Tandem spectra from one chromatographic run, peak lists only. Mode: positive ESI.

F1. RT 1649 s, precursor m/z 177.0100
100.960   5
107.087   6
111.046   14
112.993   5
113.073   5
115.078   14
116.072   7
117.073   8
121.031   5
121.103   22
127.053   5
127.075   4
129.057   16
131.004   10
131.087   14
135.119   4
141.092   7
143.072   13
144.068   11
144.948   5
145.037   10
145.076   5
145.126   4
148.946   6
149.025   62
150.029   5
158.967   7
159.082   21
159.119   4
161.085   15
162.961   12
163.048   100
164.048   11
166.957   5
167.026   52
177.011   5

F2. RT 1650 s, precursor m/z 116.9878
98.069   2
98.987   2
99.009   2
99.048   4
100.056   2
100.077   30
100.115   100
100.993   2
101.057   4
101.906   2
102.004   2
103.060   2
115.006   2
115.057   8

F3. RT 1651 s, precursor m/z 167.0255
98.977   4
102.973   4
103.009   3
103.056   2
105.035   12
105.071   1
107.051   2
107.087   3
109.067   2
111.023   92
112.025   1
116.988   58
120.022   2
120.083   26
120.983   22
121.018   7
121.086   8
123.046   2
123.082   2
131.087   1
134.999   79
135.047   6
135.104   2
138.033   3
138.994   30
139.029   10
139.054   9
149.025   3
149.062   3
149.098   3
149.133   2
150.096   4
151.099   5
153.010   100
154.014   2
167.026   6

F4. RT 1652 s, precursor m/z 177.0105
100.960   5
101.062   3
107.088   8
111.046   11
112.993   5
113.073   5
115.077   13
116.074   4
117.073   6
121.031   3
121.104   25
127.052   5
127.077   3
129.057   15
131.004   8
131.088   10
135.052   3
135.119   5
141.094   5
143.073   12
144.067   8
144.951   4
145.039   9
145.074   5
148.945   6
149.024   54
150.028   4
158.966   5
159.082   16
161.086   12
162.961   14
163.049   100
164.050   8
166.957   5
167.026   45
177.012   3

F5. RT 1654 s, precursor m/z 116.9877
98.066   1
98.995   2
99.045   5
99.871   1
100.048   5
100.077   34
100.114   100
100.994   2
101.067   2
101.078   2
101.897   1
101.909   1
115.055   17

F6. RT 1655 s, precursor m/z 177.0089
100.960   5
105.071   4
107.087   23
109.103   6
111.045   12
112.993   4
115.077   12
116.072   6
117.072   8
119.088   3
121.031   4
121.103   57
127.052   6
129.057   20
131.004   7
131.088   11
135.083   3
135.119   12
141.093   7
143.074   14
144.068   9
144.950   5
145.038   9
145.076   4
148.948   4
149.025   66
149.134   5
150.029   3
158.966   7
159.083   17
161.084   14
162.961   10
163.049   100
164.049   11
166.957   5
167.026   34

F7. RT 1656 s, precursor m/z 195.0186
107.088   22
109.103   11
111.046   9
115.077   10
116.989   10
119.051   16
119.088   10
121.103   55
131.004   21
134.999   12
135.120   21
137.135   18
149.015   54
150.971   14
151.031   15
153.010   17
158.966   10
160.963   11
161.031   13
161.098   23
162.962   9
163.043   21
163.078   18
165.011   40
166.989   12
167.026   100
170.983   13
177.012   13
177.167   92
178.171   14
179.027   71
179.111   11
181.011   15
183.021   37
185.037   9
195.020   27

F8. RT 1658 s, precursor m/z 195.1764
98.978   3
107.087   13
109.104   5
113.098   6
119.087   2
121.067   4
121.103   36
122.107   3
125.099   4
131.004   11
134.999   2
135.119   9
137.135   14
139.114   3
149.015   34
149.135   3
161.099   10
162.962   7
163.004   4
163.042   14
163.078   15
166.990   6
167.026   67
167.071   5
167.976   8
168.029   2
177.010   12
177.095   2
177.167   100
178.171   9
179.110   7
180.974   5
181.013   13
181.992   2
185.036   7
195.177   6

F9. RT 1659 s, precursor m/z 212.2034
105.036   9
107.087   26
109.103   19
113.099   9
116.988   6
121.103   88
122.107   6
133.088   39
134.998   8
135.120   26
137.135   20
139.114   9
149.015   16
149.062   21
149.135   10
150.066   10
151.099   6
153.009   14
163.041   6
165.009   9
166.991   18
167.026   29
177.012   10
177.125   12
177.167   100
178.171   11
179.026   24
180.030   12
181.007   12
183.021   12
184.999   5
195.020   33
195.125   54
197.035   11
198.039   6
198.999   7

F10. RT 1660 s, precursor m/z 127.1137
107.088   4
109.030   16
109.076   24
109.103   100
110.062   1
110.076   1
110.106   7
111.044   2
112.018   2
112.032   2
113.019   2
114.027   2

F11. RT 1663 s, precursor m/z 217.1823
109.103   4
111.047   9
111.119   100
112.122   7
123.084   5
125.062   6
125.097   8
129.071   21
129.130   20
137.098   3
138.975   5
139.115   3
140.989   7
143.088   4
147.081   5
149.135   4
151.079   9
155.073   14
155.108   3
157.088   4
165.094   5
167.026   4
167.146   4
169.089   13
170.964   4
170.984   3
173.083   19
175.032   5
175.122   7
183.106   15
184.982   14
188.974   4
201.112   4
202.992   19
203.025   4
203.130   4

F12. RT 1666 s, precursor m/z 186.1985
105.072   23
107.088   66
108.092   5
109.067   17
109.103   63
111.082   12
113.022   5
114.095   8
116.989   5
119.089   4
121.105   5
123.006   7
123.083   10
123.119   45
125.098   6
126.965   5
127.079   5
131.088   4
133.104   68
134.107   7
134.999   4
137.063   4
137.098   6
141.017   100
151.079   7
151.115   42
153.010   11
154.968   5
155.032   8
155.109   8
158.963   6
159.028   10
169.092   8
169.126   16
172.981   17
173.121   6

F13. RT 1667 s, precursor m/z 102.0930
101.059   1
101.081   17
102.057   1
102.093   100
102.129   42

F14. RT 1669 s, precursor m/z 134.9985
98.976   6
102.093   11
103.041   10
105.071   7
106.070   6
107.051   60
107.087   27
108.003   5
108.054   4
108.086   9
109.012   100
112.029   3
115.055   5
116.072   29
116.108   3
116.988   18
117.072   25
118.069   10
119.084   8
120.086   8
120.983   8
121.090   13
121.967   6
133.030   13
134.999   21

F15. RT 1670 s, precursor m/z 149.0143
98.977   6
102.057   8
103.056   29
105.035   37
105.071   11
106.067   6
107.074   10
113.060   6
114.057   4
114.093   9
115.042   22
115.075   10
116.073   39
116.988   15
117.062   9
119.054   4
119.086   6
120.046   5
120.087   5
121.030   6
121.068   5
121.103   13
122.097   6
130.051   14
130.090   9
131.051   100
131.085   15
132.055   10
132.082   13
132.104   57
133.034   9
133.064   6
133.095   4
134.999   15
138.994   8
147.046   4

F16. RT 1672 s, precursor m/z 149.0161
98.977   8
102.056   7
103.056   23
104.060   7
105.036   34
105.071   19
106.081   4
107.075   12
113.062   12
114.095   6
115.043   17
115.078   10
116.044   5
116.073   40
116.988   8
117.060   8
119.092   5
120.088   4
121.031   12
121.067   16
121.103   21
122.065   4
122.101   6
130.053   17
130.088   16
131.025   7
131.051   100
131.088   15
132.063   10
132.082   10
132.103   58
133.035   4
133.063   8
133.086   5
134.998   22
135.069   5

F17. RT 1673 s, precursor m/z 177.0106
100.960   5
107.088   15
109.103   6
111.046   13
112.993   6
113.073   5
115.078   15
116.075   4
117.072   6
121.032   3
121.104   48
122.105   3
127.052   5
127.079   3
129.057   16
131.004   8
131.088   10
135.119   9
141.093   5
143.073   13
144.070   10
145.037   8
145.076   6
145.123   3
148.945   5
149.023   54
149.136   3
150.028   4
158.968   6
159.081   18
161.083   12
162.961   14
163.048   100
164.048   12
166.957   5
167.026   58

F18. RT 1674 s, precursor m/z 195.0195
98.977   4
107.087   11
109.103   4
112.993   3
113.098   4
116.988   3
121.066   3
121.103   30
125.098   4
131.004   15
134.999   3
135.119   7
137.135   10
148.977   3
149.015   50
149.973   3
153.010   3
161.099   8
162.962   7
163.003   6
163.042   15
163.078   12
166.989   12
167.026   100
167.070   5
167.977   10
168.029   3
177.011   16
177.167   82
178.171   6
179.109   4
180.976   5
181.012   18
181.992   3
185.036   9
195.020   45

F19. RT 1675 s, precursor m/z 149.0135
98.977   7
102.058   10
103.056   25
104.059   6
105.036   36
105.071   17
106.066   9
107.076   21
108.081   5
113.062   15
114.094   14
115.041   21
115.077   11
116.073   41
116.987   17
117.058   12
117.095   5
120.084   5
120.983   7
121.031   7
121.067   12
121.104   24
122.099   7
123.084   7
130.052   17
130.088   19
131.023   6
131.052   100
131.088   18
132.064   8
132.082   12
132.103   80
133.031   11
133.067   8
134.999   25
138.993   7

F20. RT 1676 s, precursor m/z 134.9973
98.981   2
99.047   4
102.093   11
103.041   16
105.073   10
106.068   6
107.052   52
107.087   24
108.002   2
108.082   10
109.013   100
109.072   3
113.036   6
115.058   10
116.073   34
116.108   3
116.988   11
117.050   3
117.072   19
118.065   8
119.043   6
119.068   3
119.086   6
120.082   8
120.984   3
121.091   13
121.968   8
133.032   12
135.000   22

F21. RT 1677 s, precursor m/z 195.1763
98.977   3
107.087   12
109.103   5
112.993   2
113.098   5
119.088   2
121.067   4
121.103   36
122.107   2
123.947   2
125.098   4
131.004   10
135.119   8
137.135   13
139.114   4
149.015   28
149.135   3
161.099   10
162.962   7
163.003   4
163.042   14
163.077   12
166.989   5
167.026   57
167.071   4
167.976   9
177.011   10
177.095   3
177.167   100
178.170   9
179.110   7
180.975   5
181.014   12
181.991   3
185.036   5
195.177   5

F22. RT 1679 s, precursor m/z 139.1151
105.072   1
121.042   100
121.103   8
122.045   5
139.114   34

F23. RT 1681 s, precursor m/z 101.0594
98.062   78
101.060   100

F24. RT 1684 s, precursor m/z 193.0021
107.087   4
109.067   9
109.103   4
111.046   9
114.093   8
115.008   4
115.077   11
119.051   16
119.087   5
123.118   5
131.018   5
133.020   10
133.103   5
135.120   15
137.098   5
142.953   4
143.073   13
147.020   4
151.032   25
160.963   35
161.032   36
161.084   10
161.965   4
162.033   5
164.958   5
164.987   12
165.031   18
169.042   14
175.098   8
175.150   10
177.023   6
178.974   23
179.026   100
180.025   7
183.021   25
193.005   9

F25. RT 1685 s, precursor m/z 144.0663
97.069   5
105.072   12
106.075   5
107.087   50
108.091   18
109.030   33
109.068   28
109.104   67
110.052   7
110.105   5
111.026   4
111.056   30
111.083   20
112.087   8
113.027   15
113.061   37
114.094   18
115.055   9
115.076   5
116.073   73
116.108   11
117.073   12
121.968   18
125.032   8
125.067   19
125.098   100
125.955   5
126.054   8
126.074   7
126.100   19
127.043   28
127.077   70
127.112   31
127.133   7
128.068   10
128.084   15

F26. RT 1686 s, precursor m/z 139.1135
105.072   2
121.042   100
121.103   13
122.045   5
139.114   66

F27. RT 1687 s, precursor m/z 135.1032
98.977   3
99.045   6
102.093   6
102.972   4
103.041   13
103.961   2
104.054   2
105.074   7
106.068   6
107.051   68
107.087   25
108.055   7
108.083   10
108.142   2
109.013   100
113.042   3
115.057   7
116.072   18
116.107   2
116.990   15
117.073   15
117.091   7
118.076   7
119.046   4
119.086   10
120.085   6
120.984   4
121.091   12
121.968   8
124.078   2
133.030   15

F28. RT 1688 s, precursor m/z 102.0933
101.062   2
101.081   18
102.051   1
102.093   100
102.130   43

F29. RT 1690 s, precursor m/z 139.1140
105.072   2
111.082   1
121.042   100
121.103   11
122.045   5
139.114   61

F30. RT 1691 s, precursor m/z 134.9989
102.093   11
103.040   9
103.100   2
105.073   11
106.073   9
107.051   57
107.088   29
108.057   3
108.084   12
109.012   100
115.057   4
116.073   22
116.110   2
116.987   15
117.056   6
117.075   25
118.070   12
118.915   2
119.086   5
120.083   7
120.984   6
121.092   11
121.969   10
133.033   11
135.000   22

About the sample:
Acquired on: Bruker qTOF
Study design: A 1 micromolar amino acid standard mix was measured on a Bruker qTOF mass spectrometer, likely as a reference dataset for GNPS. There is no biological comparison.
Preparation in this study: 1 micromolar amino acid standard mix analysed on a Bruker HD qTOF.
Run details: material: amino acid standard mix, 1 micromolar; run type: standard
Dataset: amino acid standard
